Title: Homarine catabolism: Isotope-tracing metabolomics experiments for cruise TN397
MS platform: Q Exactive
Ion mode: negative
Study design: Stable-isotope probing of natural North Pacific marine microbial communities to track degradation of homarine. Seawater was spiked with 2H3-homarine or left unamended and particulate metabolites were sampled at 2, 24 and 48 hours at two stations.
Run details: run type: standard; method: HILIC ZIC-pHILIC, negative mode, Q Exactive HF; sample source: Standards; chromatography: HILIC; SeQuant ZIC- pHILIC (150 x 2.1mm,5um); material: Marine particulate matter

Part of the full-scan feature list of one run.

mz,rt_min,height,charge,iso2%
100.039,0.11,4.1e5,-,-
112.039,0.11,4.1e5,-,-
96.969,0.11,4.0e5,-,-
129.030,0.11,3.9e5,-,-
87.019,0.11,3.8e5,-,-
112.003,0.11,3.5e5,-,-
101.035,0.11,3.3e5,-,-
128.034,0.11,3.0e5,-,-
112.998,0.11,3.0e5,-,-
88.003,0.11,2.5e5,-,-
154.062,0.11,2.2e5,-,-
123.030,0.11,1.7e5,-,-
115.003,0.11,1.5e5,-,-
103.014,0.11,1.4e5,-,-
103.039,0.11,1.1e5,-,-
112.014,0.11,1.1e5,-,-
100.985,0.11,1.1e5,-,-
80.012,0.11,1.0e5,-,-
207.089,0.11,9.5e4,-,-
147.056,0.11,7.3e4,-,-
103.029,0.11,6.9e4,-,-
123.570,0.11,4.0e4,-,-
117.018,0.13,4.6e5,-,-
61.001,0.13,3.4e5,-,-
135.944,0.14,4.4e5,-,-
98.966,0.14,1.0e5,-,-
121.029,0.14,9.5e4,-,-
116.933,0.14,8.3e4,-,-
137.940,0.16,1.8e5,-,-
61.017,0.18,2.4e5,-,-
114.935,0.18,1.4e5,-,-
61.010,0.19,5.4e4,-,-
61.017,0.21,3.4e5,-,-
178.073,0.21,6.1e4,-,-
164.065,0.21,4.9e4,-,-
137.054,0.21,4.7e4,-,-
61.037,0.22,4.8e4,-,-
239.113,0.22,4.3e4,-,-
227.202,0.24,5.9e4,-,-
100.998,0.24,3.8e4,-,-
209.949,0.25,1.0e5,-,-
61.005,0.25,5.4e4,-,-
222.970,0.25,4.2e4,-,-
134.054,0.27,5.6e4,-,-
61.009,0.29,6.7e4,-,-
199.170,0.29,5.7e4,-,-
61.004,0.30,1.2e5,-,-
61.026,0.30,7.1e4,-,-
229.085,0.30,6.3e4,-,-
158.035,0.30,5.5e4,-,-
170.072,0.30,3.8e4,-,-
114.935,0.33,8.9e4,-,-
223.074,0.33,5.4e4,-,-
172.051,0.33,4.4e4,-,-
166.062,0.36,7.5e4,-,-
61.027,0.40,9.0e4,-,-
141.001,0.40,5.1e4,-,-
176.046,0.41,4.6e4,-,-
131.061,0.41,4.2e4,-,-
119.043,0.41,3.8e4,-,-
146.965,0.44,1.4e5,-,-
116.928,0.46,2.8e5,-,-
132.039,0.46,5.6e4,-,-
144.019,0.46,4.0e4,-,-
221.155,0.47,6.1e4,-,-
135.067,0.49,2.2e5,-,-
165.078,0.49,1.1e5,-,-
164.057,0.49,5.7e4,-,-
134.046,0.49,3.8e4,-,-
227.105,0.52,5.2e4,-,-
126.066,0.52,4.9e4,-,-
189.089,0.52,4.8e4,-,-
126.030,0.52,4.4e4,-,-
293.176,0.54,6.8e4,-,-
148.070,0.54,4.7e4,-,-
114.935,0.55,8.1e4,-,-
284.268,0.57,1.0e5,-,-
61.043,0.58,4.3e4,-,-
96.019,0.61,4.3e4,-,-
123.569,0.61,4.2e4,-,-
108.032,0.61,4.1e4,-,-
175.098,0.61,3.9e4,-,-
132.039,0.63,4.2e4,-,-
139.062,0.64,5.4e4,-,-
112.014,0.64,4.9e4,-,-
107.060,0.66,5.5e4,-,-
171.138,0.66,5.4e4,-,-
61.002,0.69,2.1e5,-,-
61.004,0.69,8.8e4,-,-
61.037,0.74,8.1e4,-,-
93.020,0.74,5.1e4,-,-
311.169,0.74,4.2e4,-,-
96.019,0.75,5.3e4,-,-
110.037,0.75,5.1e4,-,-
227.171,0.75,4.0e4,-,-
241.085,0.75,3.8e4,-,-
188.057,0.77,1.2e5,-,-
92.013,0.77,5.6e4,-,-
112.059,0.77,5.4e4,-,-
97.003,0.77,4.4e4,-,-
123.038,0.77,4.2e4,-,-
128.009,0.77,4.2e4,-,-
61.036,0.78,9.4e4,-,-
237.089,0.78,7.5e4,-,-
170.047,0.78,6.5e4,-,-
172.070,0.78,5.6e4,-,-
120.043,0.78,4.4e4,-,-
151.062,0.80,1.6e5,-,-
147.030,0.80,1.5e5,-,-
156.056,0.80,1.4e5,-,-
122.071,0.80,1.1e5,-,-
61.004,0.80,9.7e4,-,-
159.031,0.80,7.4e4,-,-
149.054,0.80,6.9e4,-,-
110.071,0.80,6.4e4,-,-
152.082,0.80,6.4e4,-,-
224.094,0.80,5.9e4,-,-
106.060,0.80,3.8e4,-,-
116.933,0.82,5.1e4,-,-
79.956,0.83,4.3e4,-,-
135.019,0.83,4.1e4,-,-
186.067,0.83,4.1e4,-,-
170.996,0.85,5.3e4,-,-
215.105,0.85,5.1e4,-,-
117.091,0.86,4.2e4,-,-
135.030,0.88,1.5e5,-,-
103.029,0.88,7.4e4,-,-
255.100,0.88,6.7e4,-,-
187.098,0.88,5.6e4,-,-
217.084,0.88,5.1e4,-,-
146.072,0.89,3.4e5,-,-
177.078,0.89,3.3e5,-,-
172.062,0.89,3.2e5,-,-
174.078,0.89,1.9e5,-,-
108.039,0.89,1.8e5,-,-
94.040,0.89,1.7e5,-,-
200.094,0.89,1.6e5,-,-
133.059,0.89,1.4e5,-,-
140.046,0.89,1.4e5,-,-
142.040,0.89,1.4e5,-,-
164.082,0.89,1.4e5,-,-
166.062,0.89,1.3e5,-,-
201.078,0.89,1.2e5,-,-
134.059,0.89,1.1e5,-,-
196.063,0.89,9.7e4,-,-
176.057,0.89,8.4e4,-,-
99.055,0.89,7.3e4,-,-
242.105,0.89,7.2e4,-,-
137.071,0.89,6.6e4,-,-
108.032,0.89,6.3e4,-,-
187.081,0.89,5.7e4,-,-
172.051,0.89,5.4e4,-,-
197.083,0.89,4.8e4,-,-
252.101,0.89,4.0e4,-,-
61.017,0.91,3.6e5,-,-
116.034,0.91,6.9e4,-,-
105.982,0.91,6.4e4,-,-
257.116,0.91,5.5e4,-,-
85.003,0.92,8.5e4,-,-
176.094,0.92,6.5e4,-,-
125.054,0.92,5.6e4,-,-
64.018,0.92,4.3e4,-,-
126.066,0.92,4.1e4,-,-
61.027,0.98,9.2e4,-,-
238.128,0.98,4.4e4,-,-
61.003,1.00,1.2e5,-,-
115.014,1.00,5.5e4,-,-
231.100,1.00,4.2e4,-,-
230.105,1.02,1.1e5,-,-
131.061,1.02,5.6e4,-,-
165.078,1.03,1.6e5,-,-
170.047,1.03,6.3e4,-,-
222.970,1.03,3.8e4,-,-
186.078,1.05,5.0e5,-,-
96.056,1.05,4.9e5,-,-
138.066,1.05,4.7e5,-,-
108.056,1.05,4.3e5,-,-
144.056,1.05,3.9e5,-,-
134.071,1.05,3.7e5,-,-
67.029,1.05,3.6e5,-,-
108.019,1.05,3.6e5,-,-
116.024,1.05,3.3e5,-,-
173.083,1.05,3.1e5,-,-
198.078,1.05,2.8e5,-,-
162.078,1.05,2.8e5,-,-
84.019,1.05,2.7e5,-,-
104.024,1.05,2.2e5,-,-
123.067,1.05,2.1e5,-,-
98.035,1.05,2.1e5,-,-
161.046,1.05,2.0e5,-,-
76.003,1.05,1.8e5,-,-
95.060,1.05,1.5e5,-,-
146.046,1.05,1.1e5,-,-
143.035,1.05,1.0e5,-,-
239.106,1.05,1.0e5,-,-
164.065,1.05,9.4e4,-,-
229.084,1.05,8.9e4,-,-
125.071,1.05,8.4e4,-,-
178.073,1.05,8.2e4,-,-
223.074,1.05,7.2e4,-,-
